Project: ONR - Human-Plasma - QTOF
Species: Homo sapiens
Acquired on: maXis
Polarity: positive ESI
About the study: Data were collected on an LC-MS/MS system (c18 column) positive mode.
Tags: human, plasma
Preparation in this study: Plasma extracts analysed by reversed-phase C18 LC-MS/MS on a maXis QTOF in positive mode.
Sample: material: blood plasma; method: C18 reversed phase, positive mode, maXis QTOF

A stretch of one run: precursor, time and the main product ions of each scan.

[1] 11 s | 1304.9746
{"mz": [622.0189, 681.9611, 683.9525, 685.9475, 701.9574, 702.9590, 703.9556, 704.9648, 711.9581, 712.9702, 1304.9773],
 "h": [8, 5, 12, 10, 100, 10, 30, 6, 14, 6, 10]}

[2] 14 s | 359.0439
{"mz": [126.9749, 132.0040, 138.0539, 146.0184, 160.0346, 175.0448, 189.0625, 199.9910, 204.0242, 226.0054, 241.0157, 243.0335, 255.0340, 257.0496, 269.0489, 270.0514, 271.0656, 283.0259, 287.0591, 301.0374, 315.0545, 359.0435],
 "h": [7, 26, 4, 13, 5, 4, 9, 49, 24, 10, 5, 8, 27, 20, 100, 10, 6, 6, 5, 43, 9, 79]}

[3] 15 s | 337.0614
{"mz": [96.9222, 132.0035, 138.0526, 146.0193, 160.0347, 164.0303, 175.0452, 178.0093, 182.0420, 189.0608, 203.0769, 204.0246, 217.0567, 221.0515, 221.0874, 233.0515, 235.0674, 247.0626, 261.0467, 279.0569, 280.0597, 337.0620],
 "h": [5, 39, 8, 33, 11, 4, 16, 22, 5, 4, 25, 62, 10, 9, 6, 17, 7, 8, 12, 64, 7, 100]}

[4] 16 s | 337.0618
{"mz": [132.0035, 138.0532, 146.0187, 160.0346, 164.0306, 175.0453, 178.0088, 182.0425, 189.0603, 203.0771, 204.0243, 205.0274, 217.0558, 221.0508, 221.0883, 233.0511, 235.0658, 247.0655, 261.0461, 279.0568, 280.0598, 337.0617],
 "h": [52, 11, 34, 9, 4, 21, 24, 5, 7, 34, 66, 6, 11, 10, 6, 21, 6, 11, 12, 67, 9, 100]}

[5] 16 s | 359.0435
{"mz": [132.0047, 138.0521, 146.0197, 160.0340, 175.0452, 178.0098, 199.9903, 204.0230, 226.0044, 228.0209, 237.0211, 243.0321, 255.0338, 257.0462, 269.0485, 270.0486, 271.0558, 287.0598, 301.0410, 302.0367, 315.0536, 359.0436],
 "h": [30, 6, 19, 4, 4, 9, 35, 27, 6, 4, 4, 14, 21, 20, 100, 7, 5, 5, 40, 5, 8, 66]}

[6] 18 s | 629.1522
{"mz": [204.0248, 315.0802, 337.0620, 338.0648, 339.0686],
 "h": [2, 11, 100, 15, 3]}

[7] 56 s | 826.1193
{"mz": [146.0592, 188.0707, 189.0735, 205.0980, 540.0074, 622.0287, 623.0295, 624.0352],
 "h": [4, 30, 3, 16, 2, 100, 16, 3]}

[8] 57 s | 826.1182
{"mz": [146.0598, 188.0711, 189.0740, 205.0968, 206.0992, 540.0072, 622.0293, 623.0335],
 "h": [3, 33, 4, 13, 2, 2, 100, 17]}

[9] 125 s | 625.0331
{"mz": [393.9706, 455.9888, 475.9939, 477.9893, 540.0063, 558.0170, 622.0289, 623.0311],
 "h": [2, 2, 2, 4, 11, 4, 100, 19]}

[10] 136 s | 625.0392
{"mz": [393.9713, 455.9868, 475.9947, 477.9897, 540.0059, 558.0156, 622.0290, 623.0321],
 "h": [3, 2, 3, 5, 11, 4, 100, 20]}

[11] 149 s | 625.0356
{"mz": [393.9705, 475.9951, 477.9893, 540.0063, 558.0181, 622.0288, 623.0321],
 "h": [2, 3, 4, 12, 3, 100, 19]}

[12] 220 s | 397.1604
{"mz": [115.9590, 361.1833, 362.1891, 397.1603],
 "h": [3, 7, 2, 100]}

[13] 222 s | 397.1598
{"mz": [232.1706, 234.1503, 361.1824, 362.1847, 397.1604],
 "h": [2, 1, 13, 3, 100]}

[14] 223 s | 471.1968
{"mz": [108.0433, 156.0122, 156.0769, 259.1183, 283.1091, 311.0826, 318.0658, 353.0908, 383.1022, 435.2199, 436.2138, 437.1153, 471.1975],
 "h": [1, 1, 4, 1, 1, 2, 2, 3, 1, 6, 1, 1, 100]}

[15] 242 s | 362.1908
{"mz": [362.1922],
 "h": [100]}

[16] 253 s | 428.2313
{"mz": [277.0960, 425.2328, 428.2293],
 "h": [5, 5, 100]}

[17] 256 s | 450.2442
{"mz": [89.0610, 196.0843, 221.1553, 233.0741, 288.1992, 289.1999, 304.1902, 425.2241, 425.7238, 447.2391, 447.7332, 450.2429],
 "h": [6, 4, 5, 2, 3, 2, 2, 4, 3, 6, 9, 100]}

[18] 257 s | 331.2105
{"mz": [149.0594, 212.0967, 227.0811, 227.1179, 237.1068, 240.0829, 241.0961, 242.1081, 255.1140, 256.1191, 268.0838, 273.1183, 301.1172, 329.1872, 331.2095],
 "h": [2, 2, 4, 7, 2, 4, 3, 3, 21, 2, 2, 2, 3, 7, 100]}

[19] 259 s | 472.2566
{"mz": [469.2455, 469.7433, 470.2498, 472.2566],
 "h": [9, 9, 6, 100]}

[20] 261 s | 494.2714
{"mz": [89.0619, 177.1127, 277.0921, 320.1342, 332.2200, 491.1579, 491.2608, 491.7737, 492.2680, 492.3000, 494.2699],
 "h": [2, 2, 1, 1, 4, 9, 4, 3, 3, 5, 100]}

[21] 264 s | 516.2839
{"mz": [89.0632, 133.0855, 177.1089, 513.2708, 513.7799, 516.2838],
 "h": [2, 3, 2, 4, 2, 100]}

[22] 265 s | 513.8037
{"mz": [89.0608, 133.0885, 262.1257, 511.2661, 512.2898],
 "h": [64, 78, 74, 73, 100]}

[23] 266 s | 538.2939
{"mz": [522.3019, 535.2888, 536.2818, 538.2945],
 "h": [2, 4, 2, 100]}

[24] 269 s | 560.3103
{"mz": [89.0621, 133.0849, 199.0206, 387.2150, 557.2996, 560.3089],
 "h": [2, 3, 4, 5, 2, 100]}

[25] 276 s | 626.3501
{"mz": [477.9951, 478.9934, 540.0032, 541.0081, 559.0220, 622.0288, 623.0322, 624.0320, 626.3454],
 "h": [2, 3, 2, 9, 2, 4, 100, 26, 11]}

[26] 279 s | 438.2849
{"mz": [246.2208, 247.1319, 274.2160, 275.2207, 276.2036, 292.2267, 304.9979, 349.1849, 418.2609, 436.2647, 438.2864],
 "h": [7, 13, 66, 30, 5, 13, 5, 6, 6, 8, 100]}

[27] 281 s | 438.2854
{"mz": [273.0417, 274.2168, 275.2226, 291.0627, 292.2304, 436.2784, 438.2868],
 "h": [7, 46, 11, 5, 19, 4, 100]}

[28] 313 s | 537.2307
{"mz": [136.9230, 199.0198, 359.2555, 360.2589, 377.2634, 518.3051, 534.3363, 535.2882, 535.3394],
 "h": [4, 4, 100, 39, 5, 4, 4, 12, 5]}

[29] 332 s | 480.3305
{"mz": [237.1071, 316.2645, 317.2679, 334.2718, 480.3329],
 "h": [4, 53, 11, 7, 100]}

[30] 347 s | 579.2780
{"mz": [95.0846, 199.0219, 269.1476, 279.1111, 297.1228, 299.1385, 385.2330, 403.2459, 404.2506, 488.2760, 510.2199, 524.2408, 565.2484, 576.3524, 577.3533, 579.2811],
 "h": [5, 5, 6, 8, 100, 12, 22, 73, 17, 5, 5, 5, 7, 5, 9, 6]}

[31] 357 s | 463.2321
{"mz": [85.0297, 113.0229, 141.0186, 142.0229, 149.0600, 159.0253, 163.0751, 165.0889, 175.0776, 191.1062, 192.1097, 193.1190, 203.1093, 205.1227, 206.1255, 217.1227, 227.1411, 231.1341, 245.1534, 269.1903, 287.1993, 461.2493],
 "h": [5, 7, 47, 9, 16, 6, 6, 13, 6, 100, 15, 5, 7, 51, 6, 45, 8, 10, 20, 5, 26, 17]}

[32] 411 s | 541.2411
{"mz": [181.0159, 199.0226, 217.0310, 245.0802, 347.1961, 348.2012, 365.2079, 366.2118, 541.2401],
 "h": [5, 26, 3, 3, 29, 8, 100, 39, 49]}

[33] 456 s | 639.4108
{"mz": [315.1920, 339.2212, 449.1745, 639.4083],
 "h": [6, 8, 5, 100]}

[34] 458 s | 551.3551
{"mz": [259.0056, 345.2385, 549.3945, 551.3547],
 "h": [4, 4, 4, 100]}

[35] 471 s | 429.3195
{"mz": [107.0854, 142.9375, 293.0589, 311.2953, 312.2962, 336.1957, 337.1818, 351.1616, 353.1803, 357.2288, 371.1900, 372.1909, 427.2072, 429.3187],
 "h": [2, 3, 2, 4, 2, 2, 2, 2, 4, 2, 14, 5, 7, 100]}

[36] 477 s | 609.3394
{"mz": [221.1176, 283.2650, 373.2326, 425.2892, 607.3256, 609.3386],
 "h": [3, 4, 3, 5, 99, 100]}

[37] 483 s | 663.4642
{"mz": [136.0594, 343.2185, 345.1871, 345.2399, 363.1785, 363.2875, 663.4652],
 "h": [3, 8, 2, 5, 3, 2, 100]}

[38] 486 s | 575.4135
{"mz": [575.4139],
 "h": [100]}

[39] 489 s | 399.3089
{"mz": [115.9602, 217.1021, 283.2631, 311.2918, 343.2215, 399.3085],
 "h": [3, 3, 4, 8, 11, 100]}

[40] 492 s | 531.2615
{"mz": [181.0822, 243.0842, 269.1425, 319.1102, 361.2289, 375.1710, 531.2616],
 "h": [2, 2, 2, 3, 3, 5, 100]}

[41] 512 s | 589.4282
{"mz": [195.0960, 343.2180, 345.2380, 433.3197, 589.4302],
 "h": [4, 4, 12, 4, 100]}

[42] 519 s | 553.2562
{"mz": [123.0437, 419.1789, 550.6298, 551.6331, 553.2557],
 "h": [5, 3, 54, 26, 100]}

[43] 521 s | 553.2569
{"mz": [80.9492, 298.3520, 419.1827, 420.1945, 550.6297, 551.5755, 551.6339, 553.2569],
 "h": [3, 3, 11, 5, 50, 2, 32, 100]}

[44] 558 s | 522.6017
{"mz": [123.0395, 128.9549, 137.0598, 163.0732, 177.0860, 184.8887, 235.1318, 479.2662, 480.2776, 522.5980],
 "h": [5, 7, 5, 5, 5, 6, 6, 14, 6, 100]}

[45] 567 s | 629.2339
{"mz": [123.0445, 181.0829, 195.1013, 197.0768, 299.1088, 309.1205, 331.1036, 332.1046, 343.1017, 344.1093, 629.2383],
 "h": [5, 4, 5, 5, 4, 5, 100, 18, 34, 7, 5]}

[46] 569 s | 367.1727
{"mz": [105.0701, 163.0783, 179.0663, 181.0834, 183.0641, 191.0670, 209.0778, 221.1121, 237.1108, 365.1916],
 "h": [14, 17, 14, 38, 14, 13, 100, 14, 22, 14]}

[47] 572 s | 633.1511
{"mz": [181.0837, 223.0626, 224.0648, 225.0627, 267.9971, 268.9955, 283.0506, 285.0105, 287.0045, 299.0598, 300.0619, 301.0582, 329.1578, 342.0217, 355.0713, 356.0744, 357.0684, 361.0297, 372.0973, 373.1047, 432.0975, 633.1497],
 "h": [2, 5, 1, 2, 2, 2, 2, 2, 2, 2, 2, 3, 1, 1, 5, 4, 9, 2, 1, 3, 1, 100]}

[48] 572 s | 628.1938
{"mz": [149.0432, 207.0317, 223.0650, 224.0640, 225.0425, 226.0423, 266.9994, 281.0511, 282.0496, 285.0100, 286.0087, 299.0624, 300.0635, 341.0183, 355.0704, 356.0697, 357.0688, 359.0287, 371.1027, 372.1004, 373.0895, 430.0878],
 "h": [5, 6, 35, 10, 15, 6, 14, 14, 6, 26, 5, 34, 8, 12, 100, 31, 24, 21, 20, 11, 6, 7]}

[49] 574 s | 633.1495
{"mz": [181.0830, 193.0857, 197.0777, 223.0618, 225.0644, 255.1266, 299.0680, 301.0570, 311.2913, 331.0977, 355.0683, 356.0694, 357.0723, 371.1013, 374.1024, 633.1494],
 "h": [3, 3, 3, 3, 4, 4, 5, 3, 3, 3, 4, 6, 9, 4, 3, 100]}

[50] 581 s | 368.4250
{"mz": [80.9483, 101.0594, 111.0423, 123.0418, 129.0572, 368.4261],
 "h": [16, 6, 8, 5, 10, 100]}

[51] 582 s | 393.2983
{"mz": [149.0236, 163.0760, 184.8896, 281.1738, 291.1143, 393.2969],
 "h": [12, 5, 11, 8, 5, 100]}

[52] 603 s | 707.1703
{"mz": [223.0652, 225.0453, 225.0625, 282.0538, 283.0541, 287.0089, 299.0637, 301.0617, 341.0166, 343.0198, 355.0697, 356.0736, 357.0694, 358.0665, 359.0299, 360.0338, 361.0309, 371.0991, 372.1023, 373.0986, 429.0838, 707.1694],
 "h": [6, 2, 2, 2, 2, 2, 4, 2, 2, 3, 6, 6, 9, 3, 3, 2, 4, 2, 2, 3, 2, 100]}

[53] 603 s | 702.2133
{"mz": [223.0644, 224.0650, 225.0430, 266.9987, 281.0513, 285.0104, 297.0806, 299.0623, 300.0636, 301.0630, 341.0208, 342.0168, 355.0700, 356.0709, 357.0696, 359.0291, 360.0293, 361.0293, 371.1010, 372.1036, 429.0894, 430.0868],
 "h": [46, 11, 10, 11, 25, 27, 12, 47, 10, 11, 15, 10, 100, 28, 21, 41, 14, 8, 23, 9, 22, 9]}

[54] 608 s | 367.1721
{"mz": [80.9490, 82.9464, 102.0920, 163.0727, 251.1243, 284.2955],
 "h": [31, 15, 14, 16, 16, 100]}

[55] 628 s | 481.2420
{"mz": [109.1019, 123.0821, 137.0552, 179.0693, 221.1125, 225.2316, 226.2169, 227.2184, 237.1112, 243.2392, 251.0892, 281.3013, 282.2809, 283.2804, 299.3058, 311.1442, 479.2423],
 "h": [9, 6, 5, 6, 6, 16, 83, 12, 9, 9, 7, 10, 100, 20, 17, 6, 10]}

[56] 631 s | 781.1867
{"mz": [149.0448, 223.0677, 225.0430, 285.0094, 286.0082, 299.0603, 300.0642, 301.0613, 341.0188, 343.0178, 355.0703, 356.0694, 357.0682, 358.0709, 359.0294, 360.0350, 371.1001, 373.0971, 430.0962, 431.0891, 447.1194, 781.1868],
 "h": [3, 5, 3, 3, 2, 5, 3, 2, 4, 2, 8, 5, 11, 5, 4, 4, 3, 4, 2, 3, 2, 100]}

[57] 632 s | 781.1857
{"mz": [223.0669, 266.9973, 281.0530, 282.0555, 283.0528, 285.0128, 287.0061, 299.0637, 300.0631, 301.0621, 341.0180, 343.0153, 355.0710, 356.0704, 357.0670, 358.0676, 359.0278, 360.0297, 361.0283, 373.1016, 431.0846, 781.1890],
 "h": [7, 5, 7, 4, 4, 4, 4, 11, 6, 8, 6, 5, 15, 11, 18, 4, 5, 6, 4, 7, 5, 100]}

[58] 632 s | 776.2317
{"mz": [149.0434, 167.0548, 223.0639, 225.0459, 266.9985, 281.0529, 285.0108, 297.0811, 299.0622, 301.0629, 341.0176, 355.0715, 356.0725, 357.0685, 359.0309, 361.0264, 371.1022, 373.0905, 429.0896, 430.0906, 431.0878, 445.1203],
 "h": [10, 9, 46, 12, 13, 25, 32, 11, 45, 11, 25, 100, 37, 28, 40, 11, 43, 11, 21, 16, 12, 11]}

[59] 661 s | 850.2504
{"mz": [123.0412, 223.0619, 239.0953, 281.0515, 285.0129, 286.0095, 297.0798, 299.0623, 300.0619, 341.0189, 355.0702, 356.0725, 357.0710, 359.0285, 360.0324, 371.1044, 372.1063, 373.0961, 429.0869, 430.0907, 431.0890, 445.1194],
 "h": [9, 13, 7, 16, 11, 7, 5, 19, 11, 10, 100, 23, 22, 22, 7, 23, 13, 12, 20, 8, 7, 12]}

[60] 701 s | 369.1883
{"mz": [80.9493, 121.0633, 123.0409, 179.0674, 179.1057, 181.0844, 183.0626, 197.0734, 209.0758, 223.0929, 237.1095, 239.0886, 279.1545, 295.1473, 309.1716, 367.1715, 367.2133],
 "h": [34, 35, 49, 41, 25, 100, 35, 28, 58, 68, 96, 28, 35, 29, 23, 40, 27]}

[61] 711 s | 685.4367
{"mz": [685.4366],
 "h": [100]}

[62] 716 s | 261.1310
{"mz": [161.0950, 164.1059, 189.0900, 206.1158, 259.1166, 261.1306],
 "h": [13, 5, 8, 6, 5, 100]}

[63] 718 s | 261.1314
{"mz": [147.0769, 164.1068, 261.1308],
 "h": [5, 5, 100]}
